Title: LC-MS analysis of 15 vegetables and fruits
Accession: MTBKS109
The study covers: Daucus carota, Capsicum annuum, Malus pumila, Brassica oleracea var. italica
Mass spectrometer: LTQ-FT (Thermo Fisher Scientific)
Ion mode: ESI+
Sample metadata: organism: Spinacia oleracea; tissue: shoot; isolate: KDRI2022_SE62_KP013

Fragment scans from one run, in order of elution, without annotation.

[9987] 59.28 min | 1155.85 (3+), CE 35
VS (above 50% of base peak):
1141.47; 1126.82; 1123.39; 1117.42
S (20-50%):
1502.17; 1395.40; 1144.76; 1120.85; 1093.92
M (5-20%):
1132.70

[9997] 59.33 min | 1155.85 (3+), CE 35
VS (above 50% of base peak):
1141.47; 1126.58; 1117.71
S (20-50%):
1502.23; 1140.74; 1123.55; 1122.83; 1111.62; 1093.37; 1087.96

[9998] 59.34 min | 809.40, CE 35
VS (above 50% of base peak):
777.98; 332.80; 272.84
S (20-50%):
793.52; 765.69; 648.77; 634.30; 257.60
M (5-20%):
736.11; 586.19

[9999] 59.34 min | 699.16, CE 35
VS (above 50% of base peak):
347.04
M (5-20%):
353.01; 331.09; 260.03
W (below 5%):
332.15; 314.08

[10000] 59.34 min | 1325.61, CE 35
VS (above 50% of base peak):
1237.48; 854.26
S (20-50%):
1166.71

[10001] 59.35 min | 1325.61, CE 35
VS (above 50% of base peak):
1297.35; 1198.26; 1197.60; 823.25
S (20-50%):
1275.47; 1143.49; 1118.59; 790.43; 634.60; 425.19

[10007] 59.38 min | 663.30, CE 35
VS (above 50% of base peak):
631.15
M (5-20%):
627.23; 613.24; 506.13; 492.10; 474.24; 448.20
W (below 5%):
645.12; 595.20; 587.29

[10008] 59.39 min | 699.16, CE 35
VS (above 50% of base peak):
347.09
M (5-20%):
352.98; 331.04; 260.05
W (below 5%):
332.07; 314.16

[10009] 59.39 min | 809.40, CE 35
VS (above 50% of base peak):
778.24; 527.15
S (20-50%):
795.92; 791.44
M (5-20%):
779.01; 638.94; 633.31; 630.05; 560.09; 307.24

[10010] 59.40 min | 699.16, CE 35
VS (above 50% of base peak):
348.09; 347.06
M (5-20%):
354.12; 353.01; 332.14; 314.99; 261.04; 259.95
W (below 5%):
330.99; 314.07

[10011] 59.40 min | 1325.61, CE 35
VS (above 50% of base peak):
1197.55; 580.55
S (20-50%):
1275.09; 1108.40; 1021.62
M (5-20%):
1296.84; 1295.56; 1037.65; 991.16; 918.20

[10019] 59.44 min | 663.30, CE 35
VS (above 50% of base peak):
631.15
M (5-20%):
627.15; 613.16; 595.25; 506.22; 492.00; 474.23; 448.29
W (below 5%):
645.16; 401.21

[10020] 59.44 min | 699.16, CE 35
VS (above 50% of base peak):
347.06
M (5-20%):
353.01; 331.04; 260.02
W (below 5%):
332.08; 314.06

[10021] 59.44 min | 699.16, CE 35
VS (above 50% of base peak):
347.06
M (5-20%):
353.01; 348.07; 260.04
W (below 5%):
332.16; 331.04; 314.02

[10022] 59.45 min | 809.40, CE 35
VS (above 50% of base peak):
778.40; 527.15
S (20-50%):
799.01; 793.69; 721.61
M (5-20%):
792.47; 734.28; 565.25; 473.26; 333.23

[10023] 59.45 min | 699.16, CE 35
VS (above 50% of base peak):
669.21
M (5-20%):
641.11; 348.11; 347.06
W (below 5%):
625.31; 349.13

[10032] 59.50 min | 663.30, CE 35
VS (above 50% of base peak):
631.20
M (5-20%):
627.16; 613.17; 587.18; 506.19; 492.09; 474.25; 448.22
W (below 5%):
645.19; 595.30

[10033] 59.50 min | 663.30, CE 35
VS (above 50% of base peak):
632.17; 631.21
M (5-20%):
628.22; 614.27; 613.19; 507.16; 506.15; 475.24; 449.21; 448.24

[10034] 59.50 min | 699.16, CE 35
VS (above 50% of base peak):
347.06
M (5-20%):
353.00; 348.18; 260.08
W (below 5%):
332.07; 331.03; 314.10

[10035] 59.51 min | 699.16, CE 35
VS (above 50% of base peak):
669.32; 349.07; 348.08; 347.08
M (5-20%):
355.04; 354.06; 353.02; 333.06; 332.13; 260.04

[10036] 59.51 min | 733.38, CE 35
VS (above 50% of base peak):
715.12
S (20-50%):
701.36; 687.34; 455.24; 437.33
M (5-20%):
697.37; 682.66; 651.89; 612.27; 409.31

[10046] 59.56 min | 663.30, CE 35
VS (above 50% of base peak):
632.19; 631.19
S (20-50%):
506.13
M (5-20%):
627.17; 614.18; 613.21; 507.20; 492.03; 449.24; 448.18

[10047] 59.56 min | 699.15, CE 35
VS (above 50% of base peak):
349.10; 348.17; 347.05
S (20-50%):
669.30
M (5-20%):
355.12; 354.04; 353.01; 332.07; 261.19; 260.07

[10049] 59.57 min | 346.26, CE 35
VS (above 50% of base peak):
332.04
S (20-50%):
331.02; 314.01
M (5-20%):
297.14
W (below 5%):
316.96; 213.01

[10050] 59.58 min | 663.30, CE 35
VS (above 50% of base peak):
633.26
M (5-20%):
632.46; 629.07; 615.24; 597.17; 508.27; 507.32; 494.04; 450.31; 449.26

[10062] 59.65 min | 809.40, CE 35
VS (above 50% of base peak):
791.24; 765.44; 614.47; 511.23; 460.94
S (20-50%):
792.89; 777.12; 763.35; 735.16; 663.23

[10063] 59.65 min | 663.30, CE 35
VS (above 50% of base peak):
632.22
S (20-50%):
631.37
M (5-20%):
628.27; 614.31; 507.11; 506.14; 493.10; 475.18; 449.29; 448.24

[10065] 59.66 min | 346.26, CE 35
VS (above 50% of base peak):
332.11
S (20-50%):
330.98; 314.00
M (5-20%):
310.91; 293.08; 275.14; 212.87
W (below 5%):
297.09; 172.83

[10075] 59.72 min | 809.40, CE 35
VS (above 50% of base peak):
791.05; 777.27
S (20-50%):
791.70; 764.74; 734.90; 733.31; 722.08; 715.34; 653.21; 346.91

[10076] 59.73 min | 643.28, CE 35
VS (above 50% of base peak):
522.19
M (5-20%):
611.17; 520.24
W (below 5%):
478.22

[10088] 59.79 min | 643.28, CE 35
VS (above 50% of base peak):
522.18
M (5-20%):
611.16
W (below 5%):
520.25; 478.22

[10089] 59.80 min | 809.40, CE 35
VS (above 50% of base peak):
776.58
S (20-50%):
791.38; 733.32
M (5-20%):
777.42; 721.36; 706.63; 633.22; 596.41; 496.64; 492.47

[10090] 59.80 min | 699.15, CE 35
VS (above 50% of base peak):
347.10
M (5-20%):
353.08; 260.00
W (below 5%):
332.03; 331.05; 314.04

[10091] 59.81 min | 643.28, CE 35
VS (above 50% of base peak):
523.26
S (20-50%):
522.42
M (5-20%):
612.12; 479.33
W (below 5%):
521.37; 478.28

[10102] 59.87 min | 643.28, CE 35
VS (above 50% of base peak):
522.19
W (below 5%):
611.19; 478.29

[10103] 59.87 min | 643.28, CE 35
VS (above 50% of base peak):
523.21
S (20-50%):
522.26
W (below 5%):
612.28; 521.25; 479.26

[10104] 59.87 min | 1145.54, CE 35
VS (above 50% of base peak):
883.41
S (20-50%):
527.17

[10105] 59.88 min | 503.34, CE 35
VS (above 50% of base peak):
457.21
S (20-50%):
485.05; 441.17
M (5-20%):
476.46; 439.19; 412.02; 404.69; 395.23; 377.58; 339.21

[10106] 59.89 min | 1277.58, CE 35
VS (above 50% of base peak):
1003.53; 959.33

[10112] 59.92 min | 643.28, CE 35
VS (above 50% of base peak):
523.25
S (20-50%):
522.38
M (5-20%):
521.37
W (below 5%):
612.23; 479.23; 478.22

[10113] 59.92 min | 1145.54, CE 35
VS (above 50% of base peak):
1089.73; 969.47

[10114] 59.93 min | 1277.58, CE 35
VS (above 50% of base peak):
1245.31; 1115.71; 754.78
S (20-50%):
852.29

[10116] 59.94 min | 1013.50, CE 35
VS (above 50% of base peak):
995.51; 857.27; 851.50
S (20-50%):
915.43; 833.39; 551.30
M (5-20%):
1013.40; 969.41

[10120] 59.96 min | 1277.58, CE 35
VS (above 50% of base peak):
1201.84
S (20-50%):
1230.45; 1148.63; 1101.41; 969.25

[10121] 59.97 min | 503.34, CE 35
VS (above 50% of base peak):
457.24
S (20-50%):
485.25; 472.16; 441.43; 439.28
M (5-20%):
486.90; 486.27; 484.65; 467.24; 375.33

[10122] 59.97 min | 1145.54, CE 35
VS (above 50% of base peak):
971.06; 867.18; 835.01
S (20-50%):
1127.39; 1090.17; 1031.22; 501.05

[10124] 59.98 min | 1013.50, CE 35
VS (above 50% of base peak):
995.14; 851.45; 686.28
S (20-50%):
805.58; 749.04; 675.42; 671.41; 625.08; 571.36; 323.14

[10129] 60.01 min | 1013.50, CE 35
VS (above 50% of base peak):
825.16; 706.37; 672.63
S (20-50%):
997.30; 985.41; 833.37; 751.72; 566.12

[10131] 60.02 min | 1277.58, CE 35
VS (above 50% of base peak):
1088.64; 954.83
S (20-50%):
1277.88; 1197.62; 1180.84; 1148.79; 1137.85; 612.60; 574.00

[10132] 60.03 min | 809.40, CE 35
VS (above 50% of base peak):
792.21; 778.19; 545.18; 527.18
S (20-50%):
774.11; 720.53; 694.25; 390.15
M (5-20%):
735.58; 722.71

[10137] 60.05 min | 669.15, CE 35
VS (above 50% of base peak):
347.07
M (5-20%):
323.08; 269.01; 230.05
W (below 5%):
332.10; 304.98; 258.94; 241.01

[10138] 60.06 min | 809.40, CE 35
VS (above 50% of base peak):
545.26; 527.16
S (20-50%):
792.45; 791.20; 778.04; 741.87; 712.70; 703.51; 660.18; 637.46

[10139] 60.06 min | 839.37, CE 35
VS (above 50% of base peak):
821.27; 807.09; 762.98; 485.32
S (20-50%):
820.52; 803.22; 794.87; 683.53; 429.12; 316.10

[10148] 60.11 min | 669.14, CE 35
VS (above 50% of base peak):
347.05
M (5-20%):
323.12; 269.02
W (below 5%):
314.13; 305.05; 287.06; 259.08; 240.98; 230.00

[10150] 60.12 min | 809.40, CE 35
VS (above 50% of base peak):
527.22
S (20-50%):
792.21; 778.30; 545.26
M (5-20%):
774.42; 748.56; 647.35; 457.44; 317.97; 291.26

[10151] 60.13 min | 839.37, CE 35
VS (above 50% of base peak):
821.08; 820.04; 815.78; 803.27; 717.48; 664.36; 660.56; 570.43; 545.25; 487.28

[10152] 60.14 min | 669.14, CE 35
VS (above 50% of base peak):
348.08; 347.05
M (5-20%):
332.02; 324.09; 323.00; 270.11; 268.99; 229.93
W (below 5%):
241.05; 230.97

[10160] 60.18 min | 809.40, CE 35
VS (above 50% of base peak):
791.07; 777.19
S (20-50%):
793.25; 708.02; 671.25; 412.51
M (5-20%):
747.13; 701.16; 545.52; 472.52

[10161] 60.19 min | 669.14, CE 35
VS (above 50% of base peak):
347.04
M (5-20%):
323.11; 269.02
W (below 5%):
331.07; 305.07; 259.11; 240.97; 230.02

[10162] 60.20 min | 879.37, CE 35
VS (above 50% of base peak):
847.28
S (20-50%):
671.21
M (5-20%):
829.20; 756.22; 724.20; 703.28; 653.21
W (below 5%):
710.25
